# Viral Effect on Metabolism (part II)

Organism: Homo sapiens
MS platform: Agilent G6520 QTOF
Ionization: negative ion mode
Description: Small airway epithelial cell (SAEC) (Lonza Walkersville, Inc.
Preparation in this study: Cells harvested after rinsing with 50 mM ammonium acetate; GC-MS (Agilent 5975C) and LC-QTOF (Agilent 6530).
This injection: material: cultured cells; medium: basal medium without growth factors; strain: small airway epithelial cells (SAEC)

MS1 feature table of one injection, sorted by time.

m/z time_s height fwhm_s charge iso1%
439.876 1444 1.3e3 137 - -
254.022 1444 1.1e3 49 - -
339.030 1445 1.2e3 12 - -
338.896 1447 3.1e3 260 - -
518.847 1447 1.8e3 235 - -
391.246 1447 1.2e3 28 - -
358.879 1449 1.9e3 303 1 28
255.023 1450 1.4e3 58 - -
456.831 1452 1.9e3 216 1 41
412.823 1452 1.4e3 71 - -
176.978 1452 1.2e3 40 - -
155.061 1453 1.3e3 20 - -
475.306 1453 1.3e3 7 - -
578.815 1454 1.3e3 223 - -
448.271 1454 1.1e3 12 - -
214.914 1456 2.6e3 133 - -
271.078 1456 1.2e3 22 - -
380.902 1457 1.9e3 113 1 34
318.148 1459 1.1e3 97 - -
121.130 1460 1.4e3 24 - -
270.935 1460 1.2e3 23 - -
339.030 1460 1.1e3 21 - -
276.220 1461 1.4e3 11 - -
463.283 1461 1.2e3 22 - -
286.101 1461 1.1e3 6 - -
257.925 1463 2.9e3 166 - -
330.997 1463 1.9e3 122 - -
132.998 1464 1.4e3 28 - -
249.026 1466 2.4e3 9 - -
881.025 1466 1.6e3 206 - -
356.994 1468 2.7e3 253 - -
476.839 1468 1.4e3 161 - -
254.956 1468 1.1e3 19 - -
473.845 1469 1.3e3 95 - -
312.901 1469 1.2e3 24 - -
116.998 1470 1.4e3 30 - -
196.997 1471 1.7e3 19 - -
380.900 1471 1.5e3 50 - -
215.035 1471 1.2e3 121 - -
120.038 1473 3.6e3 224 - -
1030.012 1473 2.0e3 802 - -
337.233 1473 1.9e3 7 - -
253.219 1473 1.8e3 12 - -
281.247 1473 1.6e3 7 - -
119.137 1473 1.4e3 27 - -
448.270 1473 1.3e3 33 - -
691.974 1473 1.1e3 23 - -
311.172 1473 1.1e3 4 - -
241.218 1473 1.1e3 32 - -
448.986 1474 1.3e3 18 - -
195.033 1475 1.5e3 81 - -
475.302 1475 1.1e3 29 - -
414.872 1476 2.4e3 210 - -
397.864 1478 2.7e3 209 - -
325.026 1478 1.3e3 9 - -
271.082 1479 1.3e3 8 - -
167.024 1479 1.2e3 127 - -
176.979 1480 1.3e3 15 - -
297.029 1481 1.2e3 17 - -
318.886 1483 1.2e3 9 - -
254.905 1486 1.8e3 49 - -
255.020 1486 1.6e3 15 - -
294.890 1487 2.5e3 209 1 16
132.997 1487 1.3e3 21 - -
116.998 1489 1.2e3 32 - -
98.952 1490 1.9e3 220 - -
304.170 1493 1.2e3 101 - -
311.901 1495 1.5e3 123 - -
253.070 1497 2.5e3 123 - -
534.808 1497 1.8e3 209 - -
461.290 1497 1.2e3 97 - -
288.910 1498 2.0e3 37 - -
364.889 1502 1.2e3 34 - -
216.919 1503 1.1e3 79 - -
318.887 1504 1.8e3 220 - -
198.954 1504 1.5e3 12 - -
967.995 1504 1.3e3 9 - -
448.986 1504 1.1e3 102 - -
423.274 1504 1.1e3 57 - -
196.993 1505 1.8e3 41 - -
270.931 1506 1.1e3 5 - -
176.930 1507 2.5e3 302 - -
271.079 1507 1.5e3 29 - -
475.841 1508 1.6e3 216 - -
263.040 1510 1.6e3 30 - -
412.823 1512 1.8e3 135 - -
339.027 1512 1.1e3 16 - -
196.908 1513 1.7e3 12 - -
176.977 1513 1.2e3 27 - -
450.313 1513 1.2e3 94 - -
354.853 1513 1.1e3 8 - -
255.024 1515 1.5e3 32 - -
288.911 1516 2.2e3 57 - -
364.889 1516 1.4e3 84 - -
286.049 1516 1.3e3 45 - -
297.029 1516 1.1e3 20 - -
345.012 1517 2.1e3 62 - -
196.995 1517 2.0e3 33 - -
380.903 1517 1.4e3 28 - -
116.999 1518 1.2e3 19 - -
364.238 1518 1.2e3 140 - -
352.857 1519 2.9e3 209 - -
370.867 1520 2.9e3 212 1 36
255.020 1523 1.2e3 6 - -
198.955 1525 1.5e3 72 - -
254.022 1525 1.3e3 83 - -
253.070 1526 2.5e3 17 - -
253.216 1527 1.1e3 51 - -
249.025 1530 2.6e3 79 - -
196.907 1530 1.6e3 5 - -
215.036 1530 1.1e3 27 - -
418.252 1531 1.2e3 125 - -
254.905 1532 1.6e3 107 - -
263.041 1532 1.4e3 11 - -
176.981 1534 1.1e3 9 - -
475.300 1536 1.1e3 56 - -
196.904 1537 1.6e3 26 - -
435.286 1537 1.5e3 25 - -
192.069 1538 1.5e3 106 - -
116.998 1540 1.2e3 5 - -
311.902 1541 1.8e3 71 - -
255.024 1541 1.6e3 67 - -
430.834 1541 1.1e3 114 - -
195.034 1543 1.4e3 26 - -
293.891 1545 2.8e3 229 - -
121.130 1545 1.3e3 128 - -
448.265 1545 1.1e3 41 - -
354.855 1548 1.3e3 149 - -
390.965 1548 1.3e3 70 - -
461.292 1550 1.2e3 36 - -
463.288 1550 1.1e3 39 - -
476.842 1554 1.2e3 32 - -
276.929 1554 1.1e3 24 - -
192.903 1555 2.7e3 135 - -
260.920 1556 1.4e3 23 - -
337.236 1557 1.1e3 41 - -
234.923 1558 3.8e3 135 - -
270.935 1559 1.1e3 13 - -
253.215 1562 1.1e3 7 - -
591.335 1563 1.4e3 213 - -
291.098 1564 1.2e3 16 - -
196.903 1566 1.7e3 15 - -
263.038 1567 1.6e3 47 - -
288.910 1569 2.2e3 30 - -
176.979 1569 1.1e3 55 - -
254.956 1570 1.1e3 72 - -
274.881 1575 2.6e3 230 1 21
297.029 1577 1.2e3 41 - -
318.886 1578 1.3e3 6 - -
259.921 1579 2.1e3 291 - -
473.845 1579 1.1e3 49 - -
137.937 1581 2.1e3 189 - -
195.037 1582 1.2e3 11 - -
351.095 1582 1.1e3 23 - -
214.914 1584 2.4e3 46 - -
397.863 1584 2.0e3 15 - -
312.900 1585 1.6e3 98 - -
134.972 1588 1.8e3 146 - -
318.889 1588 1.2e3 9 - -
180.996 1591 1.2e3 22 - -
610.352 1591 1.1e3 7 - -
186.975 1594 3.8e3 275 - -
345.013 1594 2.2e3 78 - -
781.471 1594 1.4e3 37 - -
286.047 1594 1.4e3 9 - -
196.909 1595 1.4e3 15 - -
566.311 1596 1.3e3 20 - -
783.441 1596 1.2e3 43 - -
487.286 1596 1.1e3 7 - -
365.235 1597 1.6e3 9 - -
318.149 1597 1.2e3 91 - -
307.014 1598 1.6e3 57 - -
291.215 1599 1.3e3 12 - -
263.037 1600 1.4e3 11 - -
195.036 1601 1.3e3 21 - -
262.075 1601 1.3e3 14 - -
327.018 1602 1.7e3 8 - -
168.964 1602 1.6e3 249 - -
419.271 1602 1.5e3 17 - -
225.077 1602 1.1e3 23 - -
327.014 1603 1.5e3 42 - -
254.909 1603 1.2e3 16 - -
235.112 1603 1.1e3 18 - -
617.356 1603 1.1e3 18 - -
571.239 1604 1.2e3 20 - -
337.233 1604 1.1e3 18 - -
278.154 1605 1.5e3 51 - -
773.467 1605 1.4e3 68 - -
313.239 1605 1.2e3 5 - -
375.183 1605 1.1e3 12 - -
448.269 1606 2.8e3 115 - -
460.307 1606 1.8e3 32 - -
287.222 1606 1.8e3 29 - -
178.985 1606 1.4e3 115 - -
589.358 1606 1.2e3 20 - -
423.277 1607 2.5e3 49 - -
755.457 1607 2.5e3 78 - -
499.279 1607 2.0e3 36 - -
571.245 1607 1.5e3 11 - -
511.290 1607 1.3e3 12 - -
375.188 1607 1.1e3 50 - -
304.171 1608 2.5e3 84 - -
404.233 1608 2.0e3 95 - -
301.236 1608 1.9e3 22 - -
406.248 1608 1.8e3 39 - -
436.283 1608 1.7e3 39 - -
566.315 1608 1.6e3 51 - -
775.434 1608 1.4e3 44 - -
611.345 1608 1.2e3 24 - -
286.101 1608 1.2e3 16 - -
485.262 1608 1.2e3 17 - -
350.111 1608 1.1e3 39 - -
475.301 1609 3.0e3 81 - -
565.324 1609 2.3e3 59 - -
474.282 1609 2.0e3 21 - -
635.366 1609 1.6e3 25 - -
446.279 1609 1.6e3 7 - -
517.286 1609 1.5e3 56 - -
621.352 1609 1.4e3 69 - -
537.334 1609 1.2e3 27 - -
438.966 1609 1.2e3 19 - -
344.278 1609 1.1e3 38 - -
583.343 1610 3.4e3 48 - -
364.238 1610 2.9e3 51 - -
487.281 1610 2.7e3 17 - -
417.270 1610 2.4e3 77 - -
409.278 1610 2.2e3 45 - -
663.351 1610 1.4e3 19 1 58
756.459 1610 1.4e3 61 - -
345.084 1610 1.2e3 11 - -
450.313 1611 3.4e3 37 - -
391.250 1611 3.2e3 58 - -
419.275 1611 2.8e3 24 - -
625.394 1611 2.0e3 51 - -
757.428 1611 1.7e3 52 - -
232.179 1611 1.5e3 37 - -
488.292 1611 1.4e3 10 - -
501.270 1611 1.3e3 12 - -
429.266 1611 1.3e3 26 - -
652.379 1611 1.2e3 8 - -
623.350 1611 1.2e3 24 - -
431.267 1611 1.2e3 11 - -
445.287 1612 2.0e3 21 - -
584.338 1612 1.8e3 26 - -
563.353 1612 1.6e3 40 - -
495.285 1612 1.6e3 46 - -
515.281 1612 1.5e3 23 - -
564.345 1612 1.4e3 68 - -
989.461 1612 1.1e3 11 - -
429.259 1612 1.1e3 9 - -
1120.123 1613 2.1e3 8 - -
1088.321 1613 1.8e3 6 - -
392.242 1613 1.7e3 54 - -
1088.511 1613 1.5e3 8 - -
1088.412 1613 1.5e3 6 - -
1119.799 1613 1.4e3 9 3 167
989.276 1613 1.3e3 6 - -
214.913 1613 1.3e3 59 - -
1088.719 1613 1.2e3 6 - -
291.216 1613 1.1e3 17 - -
477.327 1614 2.7e3 46 - -
286.049 1614 2.3e3 110 - -
490.306 1614 1.8e3 27 - -
1120.352 1614 1.6e3 8 - -
420.262 1614 1.6e3 31 - -
488.960 1614 1.5e3 8 - -
297.202 1614 1.3e3 8 - -
487.648 1614 1.2e3 6 - -
443.283 1614 1.1e3 22 - -
1120.023 1615 3.4e3 10 - -
365.229 1615 3.2e3 38 1 40
487.285 1615 2.6e3 43 - -
624.405 1615 2.4e3 47 - -
347.212 1615 2.4e3 43 - -
415.278 1615 1.8e3 27 - -
600.378 1615 1.7e3 43 - -
603.347 1615 1.6e3 44 - -
451.312 1615 1.5e3 20 - -
491.295 1615 1.4e3 40 - -
548.296 1615 1.4e3 29 - -
389.266 1615 1.3e3 24 - -
513.289 1615 1.2e3 6 - -
1120.454 1615 1.2e3 12 - -
699.430 1615 1.1e3 35 - -
331.992 1615 1.1e3 8 - -
444.972 1616 3.8e3 9 - -
497.283 1616 2.1e3 19 - -
1119.909 1616 1.7e3 7 3 152
383.121 1616 1.5e3 101 - -
601.348 1616 1.5e3 44 - -
1008.016 1616 1.5e3 10 - -
430.250 1616 1.4e3 72 - -
478.317 1616 1.4e3 22 - -
457.288 1616 1.3e3 18 - -
287.043 1616 1.1e3 7 - -
626.382 1616 1.1e3 38 - -
430.973 1617 3.0e3 11 - -
489.289 1617 2.7e3 36 - -
494.968 1617 2.5e3 10 - -
608.382 1617 2.5e3 90 - -
291.104 1617 2.2e3 32 - -
116.999 1617 1.6e3 102 - -
621.358 1617 1.2e3 7 - -
174.060 1618 3.8e3 183 - -
594.962 1618 3.1e3 9 - -
544.965 1618 2.8e3 9 - -
480.970 1618 2.2e3 10 3 50
635.362 1618 1.7e3 41 1 59
490.300 1618 1.5e3 22 - -
361.191 1618 1.5e3 162 - -
627.361 1618 1.3e3 27 - -
451.308 1618 1.3e3 23 - -
303.220 1618 1.2e3 32 - -
492.315 1618 1.2e3 17 - -
418.253 1619 2.1e3 45 - -
530.966 1619 1.9e3 10 - -
538.328 1619 1.6e3 43 - -
263.105 1619 1.5e3 25 - -
617.361 1619 1.3e3 20 - -
485.272 1619 1.3e3 32 - -
502.346 1619 1.2e3 9 - -
194.979 1619 1.2e3 11 - -
611.342 1619 1.2e3 16 - -
665.341 1619 1.1e3 20 - -
428.266 1619 1.1e3 27 - -
539.311 1619 1.1e3 22 - -
574.312 1619 1.1e3 13 - -
644.959 1620 3.2e3 9 - -
445.293 1620 2.2e3 5 - -
663.347 1620 1.6e3 48 - -
282.250 1620 1.5e3 10 - -
580.962 1620 1.4e3 17 - -
401.285 1620 1.1e3 10 - -
318.150 1621 1.8e3 19 - -
236.176 1621 1.8e3 41 - -
511.291 1621 1.4e3 9 - -
279.233 1621 1.4e3 11 - -
356.995 1621 1.1e3 29 - -
217.103 1621 1.1e3 61 - -
301.236 1622 1.8e3 23 - -
474.276 1622 1.6e3 17 - -
225.070 1622 1.3e3 13 - -
513.285 1622 1.2e3 13 - -
397.145 1622 1.1e3 32 - -
202.055 1623 3.1e3 182 - -
220.066 1623 2.3e3 99 - -
464.293 1623 1.6e3 36 - -
437.268 1623 1.6e3 12 - -
593.343 1623 1.1e3 14 - -
500.659 1623 1.1e3 6 - -
297.156 1624 2.4e3 12 - -
241.217 1624 2.4e3 207 - -
254.023 1624 2.2e3 94 - -
431.272 1624 1.6e3 16 - -
446.273 1624 1.4e3 10 - -
465.286 1624 1.2e3 19 - -
196.995 1625 3.4e3 136 - -
297.152 1625 2.7e3 12 - -
262.077 1625 2.0e3 45 - -
325.187 1625 1.6e3 17 - -
255.026 1625 1.5e3 6 - -
268.154 1625 1.3e3 18 - -
269.246 1625 1.2e3 43 - -
460.302 1626 1.7e3 13 - -
311.171 1626 1.7e3 13 - -
369.104 1626 1.7e3 69 - -
234.924 1626 1.6e3 112 - -
199.170 1626 1.5e3 211 - -
488.296 1626 1.4e3 10 - -
306.076 1626 1.3e3 47 - -
287.225 1626 1.2e3 19 - -
469.251 1626 1.2e3 6 - -
274.882 1626 1.1e3 25 - -
122.970 1626 1.1e3 18 - -
263.100 1627 1.3e3 8 - -
514.295 1627 1.3e3 54 - -
915.498 1627 1.1e3 11 - -
627.355 1627 1.1e3 10 - -
432.264 1628 2.9e3 190 - -
470.256 1628 2.1e3 30 - -
650.421 1628 1.4e3 14 - -
192.902 1628 1.2e3 12 - -
414.253 1629 2.8e3 89 - -
192.070 1629 2.1e3 215 - -
261.127 1629 1.9e3 137 - -
180.994 1629 1.8e3 32 - -
471.272 1629 1.4e3 39 - -
194.981 1629 1.4e3 10 - -
445.286 1630 1.9e3 10 - -
457.270 1630 1.8e3 8 - -
462.284 1630 1.4e3 42 - -
237.091 1630 1.2e3 16 - -
388.134 1630 1.1e3 33 - -
345.087 1631 1.9e3 29 - -
584.332 1631 1.4e3 15 1 56
195.038 1631 1.3e3 20 - -
377.190 1631 1.3e3 12 - -
436.277 1631 1.3e3 33 - -
488.286 1631 1.2e3 22 - -
297.203 1632 1.4e3 16 - -
